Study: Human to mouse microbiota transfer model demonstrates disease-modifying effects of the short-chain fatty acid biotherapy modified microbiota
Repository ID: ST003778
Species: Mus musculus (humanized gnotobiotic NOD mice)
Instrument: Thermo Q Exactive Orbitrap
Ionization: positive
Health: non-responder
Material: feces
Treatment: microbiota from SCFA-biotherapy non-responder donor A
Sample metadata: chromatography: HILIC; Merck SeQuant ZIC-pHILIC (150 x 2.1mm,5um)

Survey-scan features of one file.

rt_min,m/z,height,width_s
8.64,243.1062,1.2e6,13
8.64,387.1563,1.2e6,13
8.64,291.1340,1.1e6,11
8.67,249.1162,2.6e6,31
8.67,338.1835,1.9e6,10
8.67,406.1704,1.5e6,16
8.67,354.1547,1.2e6,30
8.67,218.0486,1.1e6,15
8.68,284.1485,4.2e6,54
8.68,280.1546,2.5e6,18
8.68,238.1288,1.7e6,18
8.68,327.1691,1.6e6,18
8.68,181.0977,1.5e6,19
8.68,192.1023,1.3e6,11
8.68,161.1369,1.3e6,12
8.68,344.1482,1.1e6,17
8.70,216.0982,4.7e6,14
8.70,315.1792,4.6e6,8
8.70,246.1452,3.2e6,37
8.70,170.0925,3.1e6,18
8.70,268.1044,2.4e6,15
8.70,427.1800,2.2e6,14
8.70,197.1290,1.4e6,18
8.70,346.1774,1.1e6,19
8.70,183.0656,1.1e6,15
8.71,179.0820,3.7e6,16
8.71,164.0922,2.4e6,15
8.71,283.0795,1.9e6,42
8.71,188.0381,1.8e6,17
8.71,399.1876,1.4e6,14
8.73,196.1081,1.6e6,17
8.74,115.0868,4.9e6,14
8.74,382.1136,3.3e6,18
8.74,362.1816,3.0e6,31
8.74,251.1391,1.4e6,22
8.74,367.1513,1.3e6,11
8.74,237.0967,1.3e6,25
8.74,397.1661,1.1e6,10
8.74,247.1092,1.1e6,16
8.74,196.0610,1.1e6,17
8.76,320.1329,3.9e6,32
8.76,216.0697,3.4e6,13
8.76,503.2795,2.4e6,17
8.76,173.1007,1.8e6,24
8.76,168.1023,1.5e6,18
8.77,286.1409,4.5e6,52
8.77,199.1084,4.0e6,17
8.77,337.1538,2.0e6,5
8.77,448.2191,1.9e6,11
8.79,344.1984,1.6e6,18
8.79,252.1439,1.3e6,34
8.79,203.0556,1.3e6,13
8.80,435.2363,2.7e6,18
8.80,205.0978,1.1e6,25
8.82,229.0983,3.4e6,16
8.82,281.0772,3.0e6,26
8.82,361.1730,1.3e6,19
8.83,225.1236,4.9e6,18
8.83,410.1302,3.9e6,17
8.83,343.1516,2.9e6,70
8.83,465.1895,1.4e6,30
8.83,290.1748,1.3e6,8
8.85,215.1392,3.1e6,36
8.85,334.1764,1.4e6,21
8.85,244.0985,1.4e6,15
8.85,383.1458,1.1e6,11
8.86,280.1290,5.7e6,17
8.86,128.0708,2.5e6,52
8.86,388.1594,2.3e6,60
8.86,310.1775,1.2e6,23
8.88,167.0456,5.6e6,14
8.88,204.0872,4.7e6,14
8.88,126.0916,2.0e6,29
8.88,407.1929,1.9e6,24
8.88,367.1867,1.2e6,66
8.88,153.0549,1.2e6,35
8.88,385.1401,1.1e6,44
8.89,309.1445,5.5e6,20
8.89,278.1251,4.0e6,70
8.89,301.1391,2.9e6,46
8.89,214.0715,2.4e6,20
8.89,204.0443,1.7e6,16
8.89,313.1529,1.4e6,9
8.89,319.1666,1.1e6,10
8.89,123.0443,1.1e6,17
8.91,330.1181,2.7e6,22
8.91,332.1712,2.1e6,35
8.91,298.1410,1.8e6,6
8.91,360.1289,1.4e6,22
8.91,221.0925,1.3e6,31
8.92,279.0957,1.7e6,17
8.92,292.1912,1.2e6,12
8.92,198.0873,1.1e6,9
8.94,394.1973,1.2e6,22
8.95,136.0759,2.2e6,15
8.95,399.1771,1.8e6,21
8.95,276.0878,1.5e6,96
8.95,382.2081,1.3e6,17
8.97,260.0923,3.5e6,19
8.97,334.1494,1.8e6,25
